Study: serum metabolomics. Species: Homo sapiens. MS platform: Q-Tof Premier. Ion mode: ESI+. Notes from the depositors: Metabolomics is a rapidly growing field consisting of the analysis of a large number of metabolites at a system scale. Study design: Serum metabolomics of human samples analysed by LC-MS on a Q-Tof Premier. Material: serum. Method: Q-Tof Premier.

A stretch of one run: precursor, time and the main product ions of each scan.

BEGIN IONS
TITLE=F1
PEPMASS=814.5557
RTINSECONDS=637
184.0714 3
631.5095 12
673.5122 2
755.4987 33
796.6127 2
814.5635 100
END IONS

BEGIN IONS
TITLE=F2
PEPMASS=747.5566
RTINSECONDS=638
184.0727 35
185.0773 12
186.0776 9
283.2709 2
309.2827 2
361.2811 3
388.2724 1
606.5363 2
607.5219 2
711.5468 3
747.5614 100
END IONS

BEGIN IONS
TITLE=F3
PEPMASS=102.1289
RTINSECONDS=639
53.0056 6
57.0726 5
58.0679 60
60.0843 96
72.0825 12
74.0986 19
102.1298 100
END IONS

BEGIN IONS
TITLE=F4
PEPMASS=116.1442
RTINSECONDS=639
58.0683 25
72.0835 10
74.0985 100
116.1445 90
END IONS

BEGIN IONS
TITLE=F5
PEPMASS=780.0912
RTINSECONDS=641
184.0730 100
185.0632 6
597.4902 8
762.5917 9
END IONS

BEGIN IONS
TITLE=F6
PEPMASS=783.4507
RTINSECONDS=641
125.0005 5
184.0728 100
185.0762 29
END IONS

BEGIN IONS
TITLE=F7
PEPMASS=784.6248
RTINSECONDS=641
184.0731 100
185.0767 37
186.0782 13
END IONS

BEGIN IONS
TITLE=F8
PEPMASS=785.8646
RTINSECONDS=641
184.0736 100
185.0766 33
186.0780 23
END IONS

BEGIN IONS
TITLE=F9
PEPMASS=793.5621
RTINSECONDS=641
184.0734 59
621.4853 52
622.4846 9
745.4758 37
746.4827 8
782.5703 100
783.5715 24
END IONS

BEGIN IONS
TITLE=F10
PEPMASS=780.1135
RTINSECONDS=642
184.0730 100
185.0758 9
END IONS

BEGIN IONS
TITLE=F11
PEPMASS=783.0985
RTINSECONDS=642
125.0007 5
184.0728 100
185.0765 21
END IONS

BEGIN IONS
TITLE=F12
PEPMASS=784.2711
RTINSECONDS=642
184.0730 100
185.0766 29
186.0781 9
END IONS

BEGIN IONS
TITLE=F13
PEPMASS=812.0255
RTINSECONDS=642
184.0734 77
185.0773 21
186.0812 8
214.0822 33
478.3276 71
479.3335 32
496.2274 11
497.2322 12
498.2234 22
526.3250 100
527.3258 50
528.3275 16
546.2332 8
599.5038 19
600.5115 7
629.4861 11
659.4933 7
753.4810 26
782.5508 10
782.5838 11
804.5538 20
812.0316 74
END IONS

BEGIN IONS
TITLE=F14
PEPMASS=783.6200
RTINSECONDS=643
125.0007 4
184.0729 100
185.0763 29
END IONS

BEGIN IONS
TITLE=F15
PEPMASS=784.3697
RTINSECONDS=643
184.0737 100
185.0771 32
186.0784 10
END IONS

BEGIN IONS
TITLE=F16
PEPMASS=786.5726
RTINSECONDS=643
184.0733 30
185.0757 15
186.0784 16
187.0805 2
784.5842 4
786.5789 100
END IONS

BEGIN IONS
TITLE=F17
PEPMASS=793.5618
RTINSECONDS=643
184.0741 63
621.4873 56
622.4906 10
745.4761 40
746.4769 8
782.5707 100
783.5734 25
END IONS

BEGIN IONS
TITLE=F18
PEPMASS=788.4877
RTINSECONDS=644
125.0026 10
133.0853 14
147.0968 15
184.0747 100
185.0745 10
186.0782 69
188.0824 13
309.2934 5
337.2803 6
369.3484 56
599.5077 22
659.4839 16
729.4764 8
729.4891 45
735.4843 33
771.5584 34
END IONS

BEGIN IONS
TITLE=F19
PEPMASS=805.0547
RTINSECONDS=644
146.9823 8
599.5010 4
600.5042 8
621.4850 61
622.4885 100
745.4749 38
746.4810 77
END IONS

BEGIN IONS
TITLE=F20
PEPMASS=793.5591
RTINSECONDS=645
184.0739 100
185.0762 9
621.4858 26
622.4868 5
745.4804 16
746.4819 4
782.5691 45
783.5659 8
END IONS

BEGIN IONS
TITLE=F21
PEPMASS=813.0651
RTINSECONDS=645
184.0734 100
185.0761 6
502.3265 14
621.4859 22
622.4850 14
623.4949 10
659.5004 25
660.5114 17
745.4705 13
746.4720 9
748.4920 7
753.4819 6
782.5614 45
783.4876 18
783.5809 36
784.4999 9
784.5794 35
785.5803 9
804.5455 45
805.5446 44
806.5654 42
807.5728 16
END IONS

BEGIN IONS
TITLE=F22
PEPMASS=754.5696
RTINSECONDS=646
146.9825 22
184.0737 65
549.4853 39
571.4688 98
695.4593 100
END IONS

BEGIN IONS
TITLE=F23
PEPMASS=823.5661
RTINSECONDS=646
184.0731 100
185.0755 13
186.0792 10
601.5176 5
623.4915 9
623.5188 6
657.5005 6
657.5257 7
747.4725 12
747.5204 8
748.4835 6
755.5297 28
764.4622 32
780.5401 12
781.5078 19
782.5275 13
804.5468 7
805.5636 5
806.5651 57
807.5396 6
814.5643 5
818.6233 5
END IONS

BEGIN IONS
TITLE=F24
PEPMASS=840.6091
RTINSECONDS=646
635.5386 5
657.5176 44
781.5137 100
806.5693 8
END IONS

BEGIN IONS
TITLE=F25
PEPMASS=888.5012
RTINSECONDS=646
184.0744 10
286.2153 3
502.3351 3
504.3396 10
505.3331 5
560.2522 5
626.5085 5
627.5021 4
627.5438 4
628.5343 6
705.5829 9
759.5271 3
759.5747 19
786.5840 13
787.5540 3
787.5764 7
787.6107 4
804.5724 6
806.5742 7
829.5728 3
830.5643 19
888.5094 100
END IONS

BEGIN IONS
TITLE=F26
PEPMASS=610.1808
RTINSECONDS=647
73.0491 5
147.0667 6
221.0821 20
266.9998 29
281.0503 28
326.9562 5
341.0208 8
355.0693 100
356.9042 6
400.9815 13
415.0417 13
577.1084 4
610.1860 57
END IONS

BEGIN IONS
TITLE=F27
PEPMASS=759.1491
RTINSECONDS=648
184.0733 100
185.0768 21
END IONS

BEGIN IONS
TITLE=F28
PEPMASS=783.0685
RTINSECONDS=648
146.9815 12
184.0735 100
185.0774 8
575.5053 12
576.5002 6
577.5106 7
597.4866 27
598.4872 14
599.4964 19
600.4902 18
623.4974 21
624.5023 12
721.4754 11
722.4835 14
723.4807 20
724.4834 14
747.4897 13
748.5018 14
758.5703 44
759.5710 32
780.5463 52
781.5488 54
END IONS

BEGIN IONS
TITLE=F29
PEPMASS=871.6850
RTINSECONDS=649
184.0737 36
758.5580 36
784.5843 100
END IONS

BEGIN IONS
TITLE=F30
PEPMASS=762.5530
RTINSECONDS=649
184.0733 100
185.0758 47
186.0780 54
187.0800 13
760.1833 5
END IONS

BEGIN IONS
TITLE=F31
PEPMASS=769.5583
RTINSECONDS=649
146.9819 6
184.0737 65
575.5015 10
597.4855 38
598.4871 7
721.4767 36
722.4779 6
758.5697 100
759.5723 21
END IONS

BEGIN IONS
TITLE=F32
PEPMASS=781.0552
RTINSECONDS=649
146.9815 23
575.5048 17
576.5039 29
597.4827 63
598.4885 100
721.4727 51
722.4786 96
END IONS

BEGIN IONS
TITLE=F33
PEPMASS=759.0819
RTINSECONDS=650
125.0008 4
184.0732 100
185.0768 19
END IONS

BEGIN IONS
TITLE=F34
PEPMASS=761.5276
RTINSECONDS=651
184.0739 100
185.0769 36
186.0782 25
END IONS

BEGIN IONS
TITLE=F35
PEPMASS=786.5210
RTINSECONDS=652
184.0736 99
185.0766 22
186.0775 9
363.9850 5
419.2552 4
443.2521 6
478.3291 65
479.3326 7
495.2660 5
496.2327 23
502.3288 100
503.3311 13
520.2302 8
551.3287 4
558.2466 10
575.5007 30
576.5045 5
607.3878 5
663.4557 10
755.4950 5
758.5671 12
780.5475 15
END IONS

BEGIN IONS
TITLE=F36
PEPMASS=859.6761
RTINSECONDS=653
184.0735 43
676.5303 4
758.5693 100
END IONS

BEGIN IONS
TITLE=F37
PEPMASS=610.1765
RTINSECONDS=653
73.0488 4
147.0670 6
221.0837 19
266.9997 33
281.0491 26
326.9676 6
355.0707 100
400.9834 17
415.0359 7
610.1849 45
END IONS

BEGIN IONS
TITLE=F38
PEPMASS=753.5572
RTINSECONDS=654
88.1134 100
89.1161 32
369.3455 12
542.5009 12
543.4936 11
552.3220 9
552.3478 10
568.5218 7
569.5085 19
570.4914 9
570.5162 36
664.4827 7
665.4479 9
666.4714 17
667.4899 8
685.4225 65
694.5057 46
694.5324 8
722.5055 7
725.5577 17
725.6068 7
726.5637 36
END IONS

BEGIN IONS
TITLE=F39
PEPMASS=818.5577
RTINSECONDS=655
146.9825 2
613.5120 2
635.5008 39
759.4948 29
818.5681 100
END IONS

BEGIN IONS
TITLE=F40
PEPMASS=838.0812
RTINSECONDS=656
184.0735 100
185.0763 35
186.0780 27
187.0818 4
818.5620 6
819.5639 7
END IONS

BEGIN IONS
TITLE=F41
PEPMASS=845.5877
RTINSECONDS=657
184.0735 38
673.5148 43
674.5164 8
797.5059 39
798.5037 9
834.5980 100
835.6024 27
END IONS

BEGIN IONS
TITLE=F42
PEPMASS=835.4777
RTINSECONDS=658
125.0014 4
184.0738 100
185.0773 28
END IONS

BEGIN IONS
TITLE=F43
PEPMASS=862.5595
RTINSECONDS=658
184.0739 49
506.3592 76
507.3650 9
524.2636 17
550.3276 100
551.3324 14
562.2806 5
568.2317 6
651.5365 27
652.5368 6
720.4241 5
834.6142 6
862.5634 73
END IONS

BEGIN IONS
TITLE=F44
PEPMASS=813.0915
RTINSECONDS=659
184.0738 100
185.0766 13
186.0799 6
585.5170 5
607.5052 7
608.5047 5
652.5438 4
673.5096 31
674.5166 28
731.5029 23
732.4968 22
733.5131 5
768.5865 78
769.5912 68
770.6118 4
790.5710 48
791.5744 51
792.5573 4
792.5891 5
797.5093 29
798.5107 23
END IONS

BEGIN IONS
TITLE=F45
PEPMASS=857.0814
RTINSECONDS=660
146.9816 6
651.5313 6
652.5386 10
673.5159 63
674.5208 100
769.5894 4
797.5085 41
798.5120 80
END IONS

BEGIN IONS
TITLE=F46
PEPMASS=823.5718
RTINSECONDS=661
184.0743 23
607.5098 11
673.5193 31
674.5137 6
731.5013 35
732.5092 7
790.5644 100
791.5621 12
797.5116 22
798.5246 5
END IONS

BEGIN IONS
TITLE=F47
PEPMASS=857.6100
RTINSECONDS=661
652.5328 9
673.5160 12
674.5215 100
797.5163 5
798.5142 79
END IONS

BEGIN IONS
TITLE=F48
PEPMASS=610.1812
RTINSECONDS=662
73.0477 5
147.0659 7
221.0852 19
266.9980 30
281.0511 23
355.0710 100
400.9881 16
415.0385 7
577.1276 5
610.1831 67
END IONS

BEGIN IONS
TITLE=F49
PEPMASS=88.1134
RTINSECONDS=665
53.0053 18
54.0389 4
55.0544 6
55.0643 4
56.0531 29
58.0644 2
70.0679 40
73.0573 23
88.1135 100
END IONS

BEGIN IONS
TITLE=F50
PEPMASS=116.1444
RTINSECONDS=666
58.0685 25
72.0826 10
74.0984 100
116.1439 87
END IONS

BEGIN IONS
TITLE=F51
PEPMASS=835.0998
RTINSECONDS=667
146.9816 12
184.0730 91
629.5201 7
649.5150 100
650.5186 47
651.5189 62
652.5208 58
675.5322 27
676.5231 14
773.4904 19
773.5197 13
774.4836 8
774.5101 13
775.5164 49
776.5096 48
799.5120 17
800.5168 11
810.5939 73
811.6006 62
812.6176 7
832.5779 100
833.5809 99
END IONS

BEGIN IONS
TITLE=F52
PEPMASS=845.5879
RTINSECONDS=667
146.9818 10
184.0742 17
627.5540 11
649.5121 51
650.5210 11
650.5715 8
652.5237 5
653.5422 7
675.5345 41
676.5259 10
744.5977 15
773.4678 13
773.5046 21
773.5334 12
774.5057 7
799.5211 21
799.5544 8
832.5818 100
832.6418 10
833.1106 6
833.5835 26
845.5876 8
END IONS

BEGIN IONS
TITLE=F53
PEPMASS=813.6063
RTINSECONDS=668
184.0738 55
185.0767 17
186.0781 12
813.6104 100
END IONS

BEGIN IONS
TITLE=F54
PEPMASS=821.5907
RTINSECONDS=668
184.0738 54
649.5174 50
650.5157 10
773.5096 40
774.5115 7
810.5989 100
811.6011 25
END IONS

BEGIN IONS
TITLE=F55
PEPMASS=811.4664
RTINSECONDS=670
125.0007 5
184.0731 100
185.0765 30
END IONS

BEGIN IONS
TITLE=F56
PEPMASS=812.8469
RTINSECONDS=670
184.0737 100
185.0769 34
186.0786 11
END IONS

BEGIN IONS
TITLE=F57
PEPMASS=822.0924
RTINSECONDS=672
146.9831 5
184.0742 76
185.0753 6
649.5160 46
650.5192 28
651.5222 4
773.5057 29
774.5107 26
775.5240 6
808.5853 5
809.5632 5
810.5977 100
811.6048 86
812.6221 5
END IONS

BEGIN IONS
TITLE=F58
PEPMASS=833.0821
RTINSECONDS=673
146.9824 7
627.5372 5
628.5379 8
649.5135 70
650.5209 100
773.5062 35
774.5123 76
END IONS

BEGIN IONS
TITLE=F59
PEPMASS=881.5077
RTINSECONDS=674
283.0184 21
313.2729 2
599.5051 6
621.4891 16
639.4880 1
639.5176 1
881.5146 100
END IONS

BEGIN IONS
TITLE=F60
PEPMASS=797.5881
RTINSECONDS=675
146.9808 10
184.0735 100
185.0745 5
577.5153 15
599.4930 26
599.5255 5
625.5126 8
628.5377 7
629.5447 4
651.5206 13
723.4899 18
723.5175 5
724.4988 8
749.5154 5
760.5811 48
761.5830 12
775.5303 16
782.5611 72
783.5585 15
784.5657 4
786.5872 20
786.6315 8
END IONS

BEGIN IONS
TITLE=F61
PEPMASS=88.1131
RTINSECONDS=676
53.0026 3
53.0077 18
54.0371 16
55.0594 12
56.0539 32
58.0330 21
70.0668 64
73.0545 27
73.0625 8
88.1149 100
END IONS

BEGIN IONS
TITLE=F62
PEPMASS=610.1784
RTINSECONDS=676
73.0500 7
147.0650 8
221.0846 27
267.0005 37
281.0504 32
326.9792 5
355.0674 100
384.9465 5
400.9768 14
400.9981 6
415.0401 10
489.0423 4
577.1141 9
610.1865 64
END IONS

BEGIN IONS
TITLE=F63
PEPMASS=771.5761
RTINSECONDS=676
146.9816 5
184.0742 64
577.5237 7
599.5011 26
600.5067 4
625.5225 5
723.4926 25
724.4965 7
734.5714 8
756.5522 10
760.5869 100
761.5886 18
END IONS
